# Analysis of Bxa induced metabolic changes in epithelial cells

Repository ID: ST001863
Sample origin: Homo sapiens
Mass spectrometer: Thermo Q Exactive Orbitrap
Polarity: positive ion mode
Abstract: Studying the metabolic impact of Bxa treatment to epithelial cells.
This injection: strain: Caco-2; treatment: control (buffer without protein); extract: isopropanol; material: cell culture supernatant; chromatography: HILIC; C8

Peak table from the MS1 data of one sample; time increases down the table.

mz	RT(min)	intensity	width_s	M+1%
504.307	7.92	2.9e4	4	27
499.056	7.92	2.9e4	4	-
390.024	7.92	1.9e4	4	-
276.997	7.93	1.1e5	4	-
705.141	7.93	6.3e4	4	24
456.014	7.93	5.1e4	5	-
335.106	7.93	3.1e4	4	-
721.115	7.93	2.1e4	4	35
578.138	7.93	1.5e5	3	15
440.040	7.93	1.3e5	4	11
551.070	7.93	1.2e5	4	16
689.168	7.93	1.0e5	3	19
483.082	7.93	9.1e4	3	14
594.112	7.93	7.3e4	4	24
275.059	7.93	5.1e4	7	-
567.044	7.93	4.6e4	5	-
773.129	7.93	3.9e4	4	34
402.063	7.93	3.6e4	6	-
228.196	7.93	3.4e4	18	-
151.991	7.93	3.2e4	6	-
610.086	7.93	2.6e4	3	-
746.061	7.93	2.0e4	4	-
620.119	7.93	2.0e4	3	53
662.099	7.94	1.4e5	4	20
757.155	7.94	6.3e4	4	21
386.089	7.94	5.5e4	7	12
84.911	7.94	4.3e4	4	-
565.106	7.94	3.6e4	5	-
497.119	7.94	2.9e4	5	-
608.149	7.94	2.6e4	4	-
692.110	7.94	2.5e4	6	-
598.598	7.94	2.1e4	5	-
798.074	7.94	1.8e4	6	-
646.125	7.94	1.9e5	4	20
603.083	7.94	1.2e5	6	15
619.057	7.94	9.6e4	6	19
714.113	7.94	5.9e4	5	22
730.087	7.94	4.8e4	5	22
676.136	7.94	3.4e4	6	29
556.617	7.94	2.4e4	3	-
564.604	7.94	2.3e4	3	-
654.112	7.94	2.3e4	4	59
612.132	7.94	2.2e4	4	37
632.591	7.94	2.0e4	4	118
696.093	7.94	1.9e4	4	64
606.585	7.94	1.9e4	4	-
492.054	7.95	1.1e5	6	-
454.077	7.95	3.1e4	8	-
782.100	7.95	2.8e4	6	25
688.106	7.95	1.8e4	4	67
590.611	7.95	1.8e4	4	-
381.024	7.95	9.3e4	7	-
560.041	7.95	5.8e4	7	12
671.071	7.95	4.6e4	6	-
449.011	7.96	6.7e4	7	-
482.361	7.96	6.6e4	3	30
516.999	7.96	2.9e4	3	-
218.139	7.96	2.1e4	6	-
739.058	7.96	1.8e4	6	-
247.140	7.97	1.2e5	3	-
504.343	7.97	3.8e4	3	31
520.317	7.97	1.8e4	3	25
468.309	7.98	9.0e4	3	-
90.091	7.98	8.1e4	4	-
120.102	7.98	1.5e5	4	-
128.071	7.98	3.8e4	23	-
399.251	7.98	2.8e4	20	-
158.092	7.98	2.8e4	3	-
405.969	7.98	1.9e4	7	-
231.116	7.98	1.9e4	24	-
490.291	7.99	7.1e4	3	26
242.926	7.99	6.7e4	4	-
343.047	7.99	4.4e4	9	-
558.278	7.99	3.7e4	3	25
239.149	7.99	1.8e4	14	-
506.265	7.99	6.5e4	3	22
172.094	7.99	5.1e4	9	-
469.312	7.99	2.1e4	4	-
438.379	7.99	2.0e4	22	-
601.321	7.99	1.9e4	2	-
226.952	8.00	8.2e4	4	-
266.152	8.00	3.0e4	10	-
258.900	8.00	2.4e4	4	-
526.432	8.01	1.9e4	21	-
192.003	8.01	1.8e4	3	-
176.029	8.01	3.6e4	5	-
194.154	8.01	2.7e4	23	-
330.968	8.01	2.2e4	3	-
410.050	8.01	2.1e4	2	-
106.086	8.02	9.2e4	5	-
114.091	8.02	6.8e4	4	-
342.063	8.02	5.9e4	2	-
289.293	8.02	5.5e4	23	-
254.136	8.02	4.2e4	3	16
358.037	8.02	2.5e4	2	-
317.325	8.02	2.3e4	12	-
270.110	8.02	2.1e4	3	-
301.052	8.02	1.8e4	3	-
314.994	8.02	8.4e4	3	-
146.081	8.02	3.6e4	41	-
372.073	8.02	2.3e4	5	-
299.020	8.03	1.2e5	5	7
189.069	8.03	7.4e4	7	8
271.952	8.03	6.6e4	5	-
199.189	8.03	3.8e4	37	-
247.007	8.03	3.0e4	4	-
439.077	8.03	1.9e4	3	-
131.118	8.03	1.6e5	3	6
263.096	8.03	9.9e4	4	-
344.021	8.03	6.5e4	4	-
493.049	8.03	2.8e4	4	-
590.063	8.03	2.5e4	3	-
107.070	8.03	1.8e4	12	-
208.973	8.04	3.5e4	4	-
175.119	8.04	2.2e4	5	-
328.047	8.05	1.6e5	4	7
177.025	8.05	1.1e5	3	-
255.978	8.05	1.1e5	5	-
232.991	8.05	7.4e4	3	-
231.033	8.05	6.9e4	4	-
151.951	8.05	5.7e4	3	-
316.953	8.05	5.4e4	3	-
439.040	8.05	4.0e4	3	-
396.035	8.05	3.6e4	4	-
374.032	8.05	3.3e4	4	-
290.013	8.05	3.0e4	3	-
248.965	8.05	2.5e4	3	-
202.069	8.05	2.3e4	9	-
592.021	8.05	1.9e4	3	-
619.089	8.05	1.8e4	3	-
570.437	8.05	1.8e4	4	-
371.053	8.05	1.5e5	3	7
411.045	8.05	1.3e5	3	8
217.017	8.05	1.3e5	3	-
133.061	8.05	1.2e5	5	-
135.977	8.05	1.1e5	4	-
192.999	8.05	1.1e5	4	-
358.058	8.05	8.5e4	3	10
382.019	8.05	7.5e4	3	9
387.027	8.05	6.7e4	3	-
342.026	8.05	6.4e4	3	-
479.033	8.05	6.2e4	3	-
76.039	8.05	6.1e4	4	-
425.061	8.05	5.7e4	3	-
274.039	8.05	5.4e4	3	-
358.000	8.05	5.2e4	3	-
329.031	8.05	4.9e4	4	-
468.067	8.05	4.9e4	3	-
508.059	8.05	4.7e4	3	-
576.047	8.05	4.6e4	3	15
345.979	8.05	4.1e4	3	-
397.993	8.05	3.7e4	3	-
155.043	8.05	3.5e4	3	-
605.074	8.05	3.3e4	2	-
427.019	8.05	3.3e4	3	-
345.005	8.05	3.3e4	4	-
536.054	8.05	3.3e4	3	-
522.075	8.05	3.0e4	3	-
633.068	8.05	2.9e4	2	-
565.081	8.05	2.9e4	2	-
261.044	8.05	2.9e4	4	-
455.072	8.05	2.5e4	3	-
450.006	8.05	2.4e4	3	-
455.014	8.05	2.4e4	3	-
495.007	8.05	2.4e4	3	-
415.079	8.05	2.3e4	4	-
426.045	8.05	2.1e4	4	-
428.074	8.05	1.9e4	3	-
344.042	8.05	1.9e4	3	-
547.020	8.06	2.6e4	3	-
158.118	8.06	2.5e4	24	-
352.992	8.06	2.0e4	4	-
523.059	8.06	1.8e4	3	-
484.041	8.06	1.8e4	3	-
313.000	8.06	1.8e4	5	-
569.433	8.06	3.5e4	5	-
420.980	8.06	1.8e4	4	-
144.982	8.07	6.7e4	12	-
244.129	8.07	2.1e4	3	-
579.097	8.07	1.9e4	3	-
123.080	8.07	4.4e4	17	-
118.065	8.07	3.3e4	24	-
482.083	8.07	3.2e4	3	-
550.070	8.07	3.0e4	3	-
647.084	8.07	2.3e4	2	-
385.069	8.08	1.7e5	2	9
401.043	8.08	6.0e4	2	-
453.056	8.08	4.1e4	2	-
180.087	8.08	4.0e4	14	-
304.028	8.08	3.5e4	2	-
125.986	8.08	2.8e4	12	-
141.000	8.08	2.7e4	23	-
356.042	8.09	1.1e5	2	-
399.084	8.09	6.6e4	2	-
222.108	8.09	5.9e4	3	-
372.016	8.09	5.3e4	2	-
442.090	8.09	3.7e4	2	-
429.095	8.09	3.0e4	2	-
553.120	8.09	2.7e4	1	-
424.030	8.09	2.4e4	2	-
415.058	8.09	2.2e4	2	-
621.107	8.09	2.0e4	1	-
288.054	8.09	7.6e4	2	7
472.080	8.09	7.2e4	1	-
524.093	8.09	4.5e4	2	-
327.015	8.09	4.0e4	2	-
370.058	8.09	3.5e4	2	-
250.178	8.09	2.5e4	10	-
482.406	8.09	2.3e4	13	-
342.989	8.09	2.2e4	2	-
427.079	8.10	1.2e5	2	11
259.028	8.10	6.1e4	2	-
443.053	8.10	6.1e4	1	-
470.122	8.10	5.6e4	2	-
595.130	8.10	4.8e4	2	-
513.127	8.10	4.6e4	2	-
500.132	8.10	4.4e4	1	-
491.625	8.10	3.8e4	1	-
302.070	8.10	3.7e4	2	-
345.076	8.10	3.2e4	2	-
219.098	8.10	2.5e4	3	-
495.067	8.10	2.2e4	2	-
611.105	8.10	2.0e4	2	-
275.002	8.10	1.9e4	2	-
332.081	8.10	1.9e4	2	-
520.135	8.10	2.8e4	1	-
604.161	8.10	1.9e4	1	-
535.130	8.11	1.7e5	2	40
443.117	8.11	1.7e5	2	28
611.169	8.11	1.5e5	2	40
619.156	8.11	1.3e5	2	19
527.645	8.11	9.5e4	2	-
711.168	8.11	9.4e4	2	22
627.142	8.11	6.7e4	2	-
222.988	8.11	6.4e4	3	-
703.181	8.11	6.3e4	2	58
451.105	8.11	4.8e4	2	32
619.657	8.11	4.5e4	2	55
779.220	8.11	4.0e4	3	-
391.040	8.11	3.6e4	2	-
787.207	8.11	3.3e4	2	61
695.695	8.11	3.0e4	2	19
559.091	8.11	2.8e4	2	-
543.619	8.11	2.3e4	1	-
627.644	8.11	2.3e4	1	20
203.114	8.12	3.9e4	3	-
516.152	8.12	3.9e4	2	-
353.084	8.12	1.8e4	3	-
505.161	8.12	8.1e4	3	-
76.076	8.12	3.4e4	4	-
130.046	8.13	5.9e4	2	-
169.063	8.14	4.0e4	7	-
169.055	8.14	3.9e4	8	-
170.055	8.15	3.2e4	8	-
146.523	8.16	2.1e4	3	-
102.055	8.16	1.1e5	4	-
293.146	8.17	6.6e4	4	13
129.066	8.17	4.3e4	4	16
80.049	8.17	2.9e4	3	-
173.453	8.17	2.6e4	4	-
130.512	8.17	1.8e4	4	-
477.162	8.18	5.1e4	4	-
331.093	8.18	3.3e4	5	-
338.113	8.18	3.2e4	10	-
85.028	8.18	2.8e4	4	-
147.632	8.18	2.5e4	4	-
70.065	8.18	6.4e4	1	-
219.134	8.18	5.3e4	3	17
124.087	8.19	9.0e4	2	-
149.083	8.19	2.7e4	5	-
483.179	8.19	2.6e4	6	-
130.055	8.20	3.4e4	5	-
171.062	8.20	3.0e4	8	-
168.006	8.21	4.8e4	9	-
124.087	8.21	1.6e5	2	-
516.152	8.22	3.6e4	7	-
71.068	8.24	2.4e4	3	-
160.034	8.25	8.2e4	3	6
647.102	8.25	1.8e4	11	-
144.102	8.25	2.0e4	8	-
328.086	8.26	2.8e4	3	-
202.069	8.26	2.5e4	8	-
503.097	8.26	2.3e4	13	45
619.657	8.27	3.3e4	8	42
451.104	8.27	3.1e4	6	31
496.137	8.27	2.1e4	4	-
443.117	8.28	1.3e5	8	8
535.130	8.28	1.0e5	8	36
524.135	8.28	1.9e4	9	-
186.112	8.28	1.8e4	4	-
196.170	8.28	1.9e5	4	-
611.670	8.28	5.6e4	9	-
137.071	8.28	4.3e4	1	-
102.128	8.28	3.9e4	7	-
457.069	8.28	1.8e4	13	-
248.164	8.29	5.6e4	7	17
399.251	8.29	2.3e4	9	26
123.080	8.29	5.3e4	11	-
479.051	8.29	2.5e4	12	-
427.079	8.30	4.0e4	7	-
327.015	8.30	2.8e4	7	-
250.178	8.30	2.3e4	6	-
240.121	8.31	2.8e4	3	-
140.068	8.31	1.8e4	4	-
196.170	8.32	1.9e5	3	-
276.144	8.32	5.9e4	4	11
259.028	8.32	2.8e4	7	-
595.130	8.32	2.0e4	6	27
268.052	8.33	1.8e4	3	-
170.033	8.35	1.1e5	2	-
243.184	8.37	2.0e4	3	-
105.104	8.38	6.9e4	2	-
322.110	8.40	5.3e4	5	-
114.066	8.40	1.8e4	4	-
416.198	8.41	1.8e5	2	11
90.055	8.41	1.5e5	3	3
453.180	8.41	5.7e4	3	13
307.110	8.41	3.5e4	3	-
438.180	8.41	3.4e4	3	18
176.041	8.41	3.4e4	4	-
547.267	8.41	3.0e4	2	17
490.161	8.41	2.8e4	6	-
152.022	8.41	2.4e4	6	-
133.074	8.41	5.2e4	3	-
160.097	8.41	3.1e4	4	-
344.092	8.41	2.1e4	4	-
172.031	8.42	2.0e4	5	-
161.038	8.43	9.5e4	4	5
260.149	8.43	2.0e4	7	-
191.040	8.44	1.6e5	11	-
139.988	8.44	6.3e4	2	-
273.254	8.44	1.8e4	5	-
222.113	8.44	2.3e4	9	-
84.044	8.45	6.8e4	12	-
489.315	8.45	2.0e4	5	45
393.147	8.45	1.8e4	3	-
74.096	8.46	1.0e5	4	-
158.027	8.46	9.2e4	7	-
148.097	8.46	5.8e4	7	-
190.119	8.46	2.0e4	3	-
262.078	8.47	1.2e5	3	7
501.166	8.47	8.5e4	2	14
430.129	8.47	5.2e4	3	13
201.087	8.47	4.2e4	3	-
278.052	8.47	3.0e4	3	-
408.147	8.47	1.9e4	4	-
163.133	8.48	1.2e5	7	-
256.070	8.48	5.7e4	3	10
152.071	8.48	5.6e4	7	-
214.059	8.48	5.2e4	3	-
459.156	8.48	2.0e4	3	-
159.076	8.49	1.9e5	3	6
220.067	8.49	5.2e4	4	-
388.118	8.49	1.8e4	4	-
202.119	8.49	1.8e4	15	-
118.065	8.49	3.9e4	40	-
189.123	8.50	3.2e4	4	-
212.074	8.50	2.4e4	21	-
102.128	8.52	4.3e4	40	-
175.108	8.52	1.3e5	2	8
146.081	8.52	7.5e4	7	8
170.092	8.52	4.3e4	4	-
289.293	8.53	6.2e4	40	-
197.090	8.53	3.2e4	4	-
140.068	8.53	2.9e4	14	-
163.133	8.53	1.2e5	4	-
74.096	8.53	1.1e5	4	-
123.080	8.53	8.8e4	9	-
140.996	8.53	7.9e4	5	-
307.123	8.53	2.1e4	4	-
203.081	8.54	1.3e5	8	-
158.027	8.54	9.7e4	4	-
262.129	8.54	1.8e4	4	-
139.988	8.54	1.8e5	7	-
144.982	8.54	7.9e4	40	-
171.084	8.54	5.6e4	10	-
163.123	8.54	4.3e4	4	-
438.379	8.54	2.7e4	41	-
226.952	8.55	3.9e4	17	-
250.178	8.55	3.8e4	18	-
399.251	8.56	3.2e4	20	-
171.186	8.56	2.2e4	38	-
185.115	8.56	1.8e4	19	-
74.096	8.57	1.1e5	31	-
330.300	8.57	3.0e4	39	-
347.150	8.57	2.2e4	4	31
570.458	8.57	2.0e4	39	-
216.063	8.57	5.3e4	3	-
228.196	8.57	3.6e4	20	17
120.081	8.57	2.1e4	23	-
391.285	8.58	3.3e4	40	-
298.101	8.58	4.6e4	4	10
228.098	8.58	4.4e4	4	11
107.070	8.58	2.2e4	40	-
100.112	8.58	2.1e4	40	-
185.989	8.59	2.3e4	13	-
434.189	8.60	3.8e4	5	22
146.980	8.60	3.8e4	40	-
482.405	8.60	2.7e4	40	-
316.321	8.60	1.2e5	40	22
